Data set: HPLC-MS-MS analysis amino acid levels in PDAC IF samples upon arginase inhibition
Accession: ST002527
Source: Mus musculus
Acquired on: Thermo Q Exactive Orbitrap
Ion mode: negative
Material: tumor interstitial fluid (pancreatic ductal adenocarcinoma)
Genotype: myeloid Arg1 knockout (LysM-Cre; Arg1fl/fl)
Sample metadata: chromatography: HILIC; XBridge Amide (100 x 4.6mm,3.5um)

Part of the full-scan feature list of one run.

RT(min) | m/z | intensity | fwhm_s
5.81 | 74.0330 | 1.7e4 | 13
5.83 | 117.9968 | 1.1e5 | 12
5.83 | 175.0976 | 9.9e4 | 19
5.83 | 115.0446 | 5.2e4 | 12
5.83 | 247.1337 | 4.3e4 | 9
5.83 | 253.0751 | 4.1e4 | 13
5.83 | 130.0661 | 3.1e4 | 12
5.83 | 122.0724 | 2.6e4 | 42
5.83 | 335.0905 | 2.5e4 | 14
5.83 | 416.1929 | 2.5e4 | 6
5.83 | 119.0393 | 2.3e4 | 25
5.83 | 254.0152 | 2.2e4 | 25
5.83 | 180.0417 | 2.0e4 | 10
5.83 | 186.1137 | 1.7e4 | 9
5.86 | 136.9914 | 2.7e5 | 16
5.86 | 398.2664 | 1.4e5 | 12
5.86 | 309.0616 | 1.3e5 | 12
5.86 | 391.2854 | 1.1e5 | 12
5.86 | 329.1903 | 5.1e4 | 12
5.86 | 60.0197 | 4.5e4 | 14
5.86 | 192.9906 | 3.6e4 | 9
5.86 | 217.0481 | 3.5e4 | 12
5.86 | 261.0195 | 3.0e4 | 20
5.86 | 172.0617 | 3.0e4 | 12
5.86 | 223.0126 | 2.2e4 | 7
5.88 | 332.0592 | 8.8e4 | 10
5.88 | 356.1036 | 8.3e4 | 12
5.88 | 126.0328 | 7.1e4 | 10
5.88 | 420.1692 | 7.0e4 | 10
5.88 | 418.1719 | 6.0e4 | 12
5.88 | 156.9839 | 3.8e4 | 23
5.88 | 207.0388 | 3.7e4 | 12
5.88 | 286.0486 | 3.6e4 | 12
5.88 | 296.0824 | 3.2e4 | 9
5.88 | 171.8744 | 2.8e4 | 23
5.88 | 362.0886 | 2.7e4 | 9
5.88 | 213.0121 | 2.6e4 | 14
5.88 | 319.1040 | 1.9e4 | 13
5.88 | 270.0747 | 1.9e4 | 9
5.88 | 296.0655 | 1.9e4 | 7
5.88 | 185.0455 | 1.8e4 | 10
5.91 | 462.2993 | 2.3e5 | 10
5.91 | 405.2053 | 8.1e4 | 26
5.91 | 299.0520 | 5.2e4 | 10
5.91 | 125.0732 | 3.1e4 | 7
5.91 | 334.0561 | 2.9e4 | 7
5.91 | 223.1703 | 2.6e4 | 35
5.91 | 450.2996 | 2.5e4 | 7
5.93 | 465.2861 | 1.4e5 | 13
5.93 | 186.0773 | 2.1e4 | 23
5.93 | 120.0316 | 1.9e4 | 22
5.96 | 116.0517 | 8.0e4 | 23
5.96 | 460.2837 | 6.8e4 | 10
5.96 | 419.2211 | 4.4e4 | 13
5.96 | 287.0020 | 4.3e4 | 33
5.96 | 208.9941 | 4.3e4 | 25
5.96 | 257.0787 | 3.8e4 | 19
5.96 | 241.1057 | 3.3e4 | 12
5.96 | 233.0412 | 2.0e4 | 22
5.96 | 268.0228 | 2.0e4 | 20
5.98 | 383.2442 | 4.7e5 | 13
5.98 | 333.1193 | 4.0e5 | 10
5.98 | 311.2228 | 3.0e5 | 13
5.98 | 210.9897 | 7.3e4 | 35
5.98 | 209.1181 | 2.9e4 | 16
5.98 | 209.0669 | 2.6e4 | 20
5.98 | 196.9944 | 2.5e4 | 30
5.98 | 127.0037 | 2.4e4 | 6
5.98 | 192.0827 | 2.2e4 | 19
5.98 | 208.9725 | 2.0e4 | 10
5.98 | 208.9040 | 1.8e4 | 13
6.00 | 263.0406 | 1.7e5 | 14
6.00 | 259.0224 | 8.2e4 | 26
6.00 | 141.0224 | 6.5e4 | 39
6.00 | 159.0664 | 5.8e4 | 23
6.00 | 451.3067 | 5.5e4 | 20
6.00 | 374.1458 | 5.4e4 | 7
6.00 | 158.9525 | 5.0e4 | 14
6.00 | 187.0612 | 4.7e4 | 17
6.00 | 185.0749 | 3.6e4 | 14
6.00 | 129.0303 | 3.2e4 | 6
6.00 | 320.1750 | 2.2e4 | 6
6.00 | 141.0556 | 2.0e4 | 36
6.00 | 131.0236 | 1.8e4 | 12
6.00 | 138.0562 | 1.8e4 | 16
6.03 | 480.3097 | 6.1e5 | 7
6.03 | 200.1293 | 3.0e5 | 10
6.03 | 219.0145 | 2.7e5 | 29
6.03 | 197.0222 | 2.0e5 | 14
6.03 | 339.0723 | 1.2e5 | 11
6.03 | 186.0561 | 9.5e4 | 13
6.03 | 293.0545 | 9.2e4 | 13
6.03 | 176.0717 | 8.7e4 | 9
6.03 | 199.0193 | 6.3e4 | 10
6.03 | 228.0515 | 4.1e4 | 17
6.03 | 300.2004 | 3.4e4 | 9
6.03 | 147.0451 | 3.3e4 | 16
6.03 | 211.0013 | 3.3e4 | 10
6.03 | 365.0363 | 2.7e4 | 13
6.03 | 233.0423 | 2.3e4 | 11
6.03 | 208.9991 | 2.1e4 | 19
6.03 | 299.2593 | 2.0e4 | 22
6.03 | 125.0245 | 2.0e4 | 14
6.05 | 165.0557 | 5.8e5 | 14
6.05 | 211.1339 | 1.8e5 | 11
6.05 | 147.0663 | 8.8e4 | 19
6.05 | 169.0871 | 5.4e4 | 53
6.05 | 359.2915 | 4.8e4 | 6
6.05 | 284.0554 | 3.8e4 | 10
6.05 | 149.0244 | 3.7e4 | 22
6.05 | 308.1000 | 3.6e4 | 7
6.05 | 250.9815 | 3.2e4 | 33
6.05 | 371.1569 | 2.6e4 | 10
6.05 | 434.2668 | 2.2e4 | 13
6.05 | 157.0140 | 2.1e4 | 16
6.05 | 174.0125 | 2.1e4 | 11
6.07 | 478.2943 | 1.4e5 | 10
6.07 | 161.0456 | 1.3e5 | 29
6.07 | 466.3308 | 7.6e4 | 9
6.07 | 61.0202 | 4.2e4 | 6
6.07 | 60.0296 | 1.7e4 | 13
6.10 | 347.0259 | 1.7e5 | 22
6.10 | 476.2785 | 1.3e5 | 11
6.10 | 298.1848 | 7.6e4 | 9
6.10 | 221.0666 | 4.8e4 | 30
6.10 | 91.0506 | 2.6e4 | 36
6.10 | 193.0717 | 2.5e4 | 9
6.10 | 233.0190 | 2.5e4 | 25
6.10 | 121.0139 | 2.0e4 | 20
6.10 | 236.9711 | 2.0e4 | 33
6.12 | 369.2286 | 5.6e5 | 20
6.12 | 353.2336 | 4.7e5 | 9
6.12 | 452.2786 | 3.0e5 | 7
6.12 | 198.1136 | 2.9e5 | 10
6.12 | 157.0870 | 2.7e5 | 13
6.12 | 179.0350 | 2.2e5 | 10
6.12 | 438.2995 | 1.1e5 | 6
6.12 | 136.0404 | 7.6e4 | 14
6.12 | 383.0024 | 4.4e4 | 29
6.12 | 199.0975 | 3.8e4 | 28
6.12 | 389.2102 | 3.8e4 | 10
6.12 | 107.0502 | 3.4e4 | 9
6.12 | 415.1400 | 2.7e4 | 7
6.15 | 295.0457 | 1.4e5 | 10
6.15 | 229.1444 | 8.7e4 | 10
6.15 | 151.0401 | 8.2e4 | 24
6.15 | 178.0670 | 5.2e4 | 9
6.15 | 211.0725 | 4.9e4 | 12
6.15 | 357.1414 | 4.1e4 | 10
6.15 | 274.0204 | 3.5e4 | 17
6.15 | 142.0410 | 3.1e4 | 85
6.15 | 161.0092 | 3.0e4 | 10
6.15 | 242.9696 | 2.9e4 | 14
6.15 | 195.1026 | 2.1e4 | 14
6.15 | 120.0204 | 1.9e4 | 25
6.15 | 299.2228 | 1.7e4 | 10
6.17 | 228.1604 | 3.6e5 | 9
6.17 | 309.2070 | 9.0e4 | 12
6.17 | 189.0041 | 8.5e4 | 14
6.17 | 214.1086 | 6.7e4 | 9
6.17 | 151.0514 | 6.6e4 | 10
6.17 | 185.0819 | 6.2e4 | 16
6.17 | 159.0299 | 3.4e4 | 28
6.17 | 219.0074 | 3.3e4 | 52
6.17 | 200.0024 | 2.6e4 | 10
6.17 | 173.0456 | 2.5e4 | 32
6.17 | 119.0306 | 2.5e4 | 35
6.19 | 297.2071 | 6.8e4 | 13
6.19 | 304.0784 | 5.3e4 | 10
6.19 | 361.2026 | 3.3e4 | 6
6.19 | 114.9860 | 2.5e4 | 6
6.19 | 342.0946 | 2.4e4 | 6
6.22 | 112.0170 | 2.2e5 | 6
6.22 | 111.0508 | 1.3e5 | 16
6.22 | 353.1106 | 6.6e4 | 7
6.22 | 150.0562 | 4.2e4 | 12
6.22 | 146.9855 | 2.4e4 | 35
6.24 | 213.8257 | 8.5e4 | 26
6.24 | 111.0138 | 8.0e4 | 14
6.24 | 184.9525 | 7.0e4 | 9
6.24 | 152.8514 | 6.3e4 | 10
6.24 | 154.8493 | 6.3e4 | 17
6.24 | 113.0356 | 4.1e4 | 25
6.24 | 111.2637 | 4.1e4 | 12
6.24 | 91.0554 | 3.7e4 | 9
6.27 | 193.0231 | 2.7e5 | 12
6.27 | 146.9967 | 2.3e5 | 12
6.27 | 208.9963 | 1.7e5 | 12
6.27 | 285.0364 | 1.7e5 | 13
6.27 | 169.8496 | 1.4e5 | 13
6.27 | 138.8755 | 8.8e4 | 14
6.27 | 136.8776 | 8.1e4 | 14
6.27 | 168.9787 | 7.7e4 | 10
6.27 | 211.8271 | 6.9e4 | 29
6.27 | 215.8247 | 5.7e4 | 26
6.27 | 261.0033 | 5.3e4 | 6
6.27 | 269.0090 | 5.3e4 | 9
6.27 | 279.9462 | 4.2e4 | 13
6.27 | 162.9200 | 4.2e4 | 12
6.27 | 171.8479 | 3.9e4 | 16
6.27 | 270.7378 | 3.4e4 | 14
6.27 | 254.9455 | 3.3e4 | 6
6.27 | 281.9440 | 3.1e4 | 14
6.29 | 112.0170 | 4.3e5 | 7
6.29 | 192.9441 | 3.3e5 | 9
6.29 | 190.9462 | 2.9e5 | 9
6.29 | 148.9936 | 1.0e5 | 10
6.29 | 80.9197 | 1.0e5 | 7
6.29 | 182.8251 | 7.5e4 | 9
6.29 | 253.9669 | 7.3e4 | 13
6.29 | 110.7762 | 6.2e4 | 12
6.29 | 228.9539 | 6.1e4 | 13
6.29 | 254.9472 | 5.4e4 | 11
6.29 | 254.9194 | 5.2e4 | 16
6.29 | 80.8971 | 5.1e4 | 9
6.29 | 254.9222 | 3.9e4 | 16
6.29 | 109.0043 | 3.5e4 | 75
6.29 | 184.8229 | 3.3e4 | 6
6.29 | 160.9221 | 3.2e4 | 16
6.29 | 180.8271 | 3.1e4 | 6
6.29 | 140.8726 | 2.9e4 | 9
6.29 | 296.9289 | 2.8e4 | 12
6.32 | 236.0928 | 2.2e5 | 7
6.32 | 188.9864 | 1.4e5 | 7
6.32 | 285.2070 | 1.4e5 | 10
6.32 | 254.8819 | 1.3e5 | 11
6.32 | 287.9941 | 1.2e5 | 7
6.32 | 295.1914 | 1.1e5 | 10
6.32 | 178.8441 | 9.7e4 | 7
6.32 | 268.7393 | 9.0e4 | 13
6.32 | 329.1370 | 7.8e4 | 7
6.32 | 263.0591 | 6.5e4 | 9
6.32 | 218.9516 | 5.2e4 | 13
6.32 | 80.9366 | 5.0e4 | 10
6.32 | 371.2444 | 4.4e4 | 7
6.32 | 319.0051 | 4.4e4 | 7
6.32 | 186.1136 | 4.0e4 | 19
6.32 | 286.9776 | 3.3e4 | 6
6.32 | 178.8939 | 3.2e4 | 14
6.32 | 157.0055 | 2.7e4 | 13
6.32 | 294.9311 | 2.4e4 | 13
6.32 | 175.0976 | 2.4e4 | 14
6.32 | 116.0434 | 2.2e4 | 23
6.34 | 134.8947 | 5.3e5 | 7
6.34 | 261.0436 | 4.7e5 | 6
6.34 | 160.8422 | 3.0e5 | 6
6.34 | 467.3016 | 2.3e5 | 7
6.34 | 136.8917 | 1.6e5 | 7
6.34 | 165.0193 | 1.6e5 | 7
6.34 | 222.7648 | 1.5e5 | 7
6.34 | 178.8153 | 1.3e5 | 11
6.34 | 140.9193 | 1.2e5 | 7
6.34 | 224.7627 | 1.2e5 | 7
6.34 | 78.9168 | 1.1e5 | 9
6.34 | 142.9173 | 1.1e5 | 7
6.34 | 167.8516 | 1.1e5 | 14
6.34 | 111.1426 | 9.9e4 | 9
6.34 | 174.0560 | 9.6e4 | 9
6.34 | 130.0662 | 9.4e4 | 7
6.34 | 266.7405 | 8.8e4 | 14
6.34 | 89.0218 | 8.0e4 | 39
6.34 | 311.1864 | 7.5e4 | 9
6.34 | 220.7669 | 6.6e4 | 7
6.34 | 135.8948 | 6.4e4 | 6
6.34 | 226.9559 | 6.4e4 | 14
6.34 | 255.9648 | 6.2e4 | 13
6.34 | 141.0097 | 5.6e4 | 16
6.34 | 176.9048 | 4.9e4 | 10
6.34 | 102.0559 | 4.8e4 | 188
6.34 | 96.9696 | 4.7e4 | 7
6.34 | 273.1705 | 4.3e4 | 11
6.36 | 283.1914 | 3.0e5 | 7
6.36 | 284.0324 | 1.6e5 | 6
6.36 | 282.0346 | 1.5e5 | 6
6.36 | 271.9596 | 1.4e5 | 14
6.36 | 451.1522 | 1.3e5 | 6
6.36 | 266.1606 | 1.2e5 | 9
6.36 | 405.2052 | 1.2e5 | 6
6.36 | 487.1477 | 1.0e5 | 9
6.36 | 176.8173 | 8.4e4 | 10
6.36 | 180.8130 | 6.9e4 | 13
6.36 | 173.1184 | 6.5e4 | 13
6.36 | 174.9069 | 4.9e4 | 10
6.36 | 285.9565 | 4.1e4 | 10
6.36 | 287.9547 | 3.3e4 | 6
6.36 | 131.0212 | 2.5e4 | 6
6.39 | 119.0170 | 5.1e5 | 78
6.39 | 166.0510 | 4.7e5 | 10
6.39 | 126.9050 | 4.4e5 | 24
6.39 | 206.0822 | 3.9e5 | 7
6.39 | 369.2285 | 3.3e5 | 7
6.39 | 214.1449 | 2.1e5 | 9
6.39 | 269.9617 | 1.6e5 | 13
6.39 | 231.9919 | 1.4e5 | 11
6.39 | 193.0506 | 1.2e5 | 7
6.39 | 281.1756 | 1.1e5 | 9
6.39 | 234.9757 | 9.1e4 | 57
6.39 | 128.0175 | 8.7e4 | 9
6.39 | 216.1095 | 8.6e4 | 6
6.39 | 216.9538 | 6.7e4 | 10
6.39 | 271.1913 | 6.6e4 | 7
6.39 | 203.1289 | 5.3e4 | 7
6.39 | 300.9213 | 4.9e4 | 11
6.39 | 105.9604 | 4.7e4 | 47
6.39 | 242.1166 | 3.9e4 | 6
6.39 | 288.0638 | 3.6e4 | 7
6.39 | 168.0667 | 3.1e4 | 9
6.39 | 120.0166 | 3.0e4 | 56
6.39 | 236.9710 | 2.5e4 | 14
6.39 | 180.0377 | 2.5e4 | 13
6.39 | 249.1858 | 2.3e4 | 6
6.39 | 123.0564 | 2.2e4 | 9
6.41 | 179.0382 | 4.2e5 | 80
6.41 | 112.9856 | 2.0e5 | 72
6.41 | 183.0066 | 1.1e5 | 37
6.41 | 127.0401 | 1.0e5 | 53
6.41 | 293.1758 | 5.3e4 | 10
6.41 | 138.9876 | 4.5e4 | 26
6.41 | 195.0663 | 4.5e4 | 7
6.41 | 138.0562 | 3.3e4 | 14
6.41 | 112.9993 | 2.9e4 | 24
6.41 | 83.0505 | 2.5e4 | 11
6.43 | 227.0673 | 6.4e5 | 7
6.43 | 287.0884 | 3.4e5 | 9
6.43 | 192.0666 | 2.6e5 | 10
6.43 | 347.0259 | 2.1e5 | 7
6.43 | 309.1014 | 9.8e4 | 10
6.43 | 245.0929 | 8.9e4 | 7
6.43 | 174.0407 | 8.8e4 | 19
6.43 | 383.0028 | 6.9e4 | 27
6.43 | 290.0630 | 6.8e4 | 7
6.43 | 298.0697 | 3.7e4 | 6
6.43 | 267.1599 | 3.4e4 | 11
6.43 | 176.9812 | 2.3e4 | 6
6.43 | 119.0395 | 2.2e4 | 6
6.43 | 327.2331 | 2.2e4 | 32
6.46 | 163.0401 | 2.9e5 | 10
6.46 | 100.0039 | 2.8e5 | 39
6.46 | 314.9801 | 1.5e5 | 37
6.46 | 323.0885 | 1.1e5 | 10
6.46 | 337.0697 | 8.6e4 | 10
6.46 | 269.1756 | 6.5e4 | 13
6.46 | 156.9843 | 5.8e4 | 33
6.46 | 274.0202 | 5.7e4 | 10
6.46 | 361.1143 | 5.4e4 | 7
6.46 | 210.0176 | 4.4e4 | 21
6.46 | 202.9873 | 3.7e4 | 47
6.46 | 257.0413 | 3.7e4 | 26
6.46 | 374.9926 | 3.7e4 | 13
6.46 | 173.0330 | 2.9e4 | 10
6.48 | 185.0037 | 4.4e4 | 20
6.48 | 324.0851 | 3.6e4 | 9
6.48 | 253.1447 | 3.2e4 | 9
6.48 | 91.0506 | 2.5e4 | 7
6.51 | 169.8774 | 7.4e4 | 7
6.51 | 124.9992 | 4.9e4 | 65
6.51 | 345.1303 | 3.6e4 | 6
6.51 | 159.9923 | 3.6e4 | 33
6.53 | 184.0980 | 9.2e4 | 11
6.53 | 225.0283 | 9.1e4 | 13
6.53 | 407.2809 | 5.9e4 | 10
6.53 | 377.1136 | 5.3e4 | 7
6.53 | 146.9855 | 4.8e4 | 20
6.53 | 315.0834 | 4.3e4 | 6
6.53 | 180.0338 | 4.1e4 | 9
6.53 | 241.0122 | 4.0e4 | 19
6.53 | 136.8629 | 3.8e4 | 29
6.53 | 277.0198 | 3.4e4 | 10
6.53 | 227.0252 | 3.2e4 | 9
6.53 | 208.9681 | 2.8e4 | 11
6.55 | 149.0278 | 6.3e5 | 9
6.55 | 173.0045 | 2.2e5 | 17
6.55 | 135.9710 | 2.1e5 | 66
6.55 | 154.0446 | 1.9e5 | 10
6.55 | 305.0877 | 1.6e5 | 10
6.55 | 323.0445 | 7.9e4 | 10
6.55 | 138.0197 | 6.4e4 | 47
6.55 | 346.1148 | 6.3e4 | 9
6.55 | 309.1706 | 5.8e4 | 11
6.55 | 169.0274 | 5.1e4 | 7
6.55 | 255.0905 | 4.6e4 | 6
6.55 | 191.1151 | 3.7e4 | 7
6.55 | 126.0197 | 3.3e4 | 30
6.55 | 129.0305 | 2.8e4 | 10
6.55 | 328.0611 | 2.8e4 | 6
6.55 | 110.0360 | 2.5e4 | 11
6.58 | 72.9932 | 6.0e5 | 16
6.58 | 208.0019 | 3.9e5 | 16
6.58 | 71.0503 | 3.2e5 | 9
6.58 | 159.0663 | 1.1e5 | 11
6.58 | 261.1339 | 1.1e5 | 9
6.58 | 117.9968 | 9.7e4 | 10
6.58 | 220.0648 | 8.5e4 | 7
6.58 | 103.0036 | 5.7e4 | 16
6.58 | 61.0201 | 5.6e4 | 23
6.58 | 242.0071 | 2.9e4 | 19
6.58 | 143.0530 | 2.4e4 | 10
6.60 | 71.0139 | 6.9e5 | 9
6.60 | 125.0244 | 3.5e5 | 9
6.60 | 208.9348 | 2.7e5 | 21
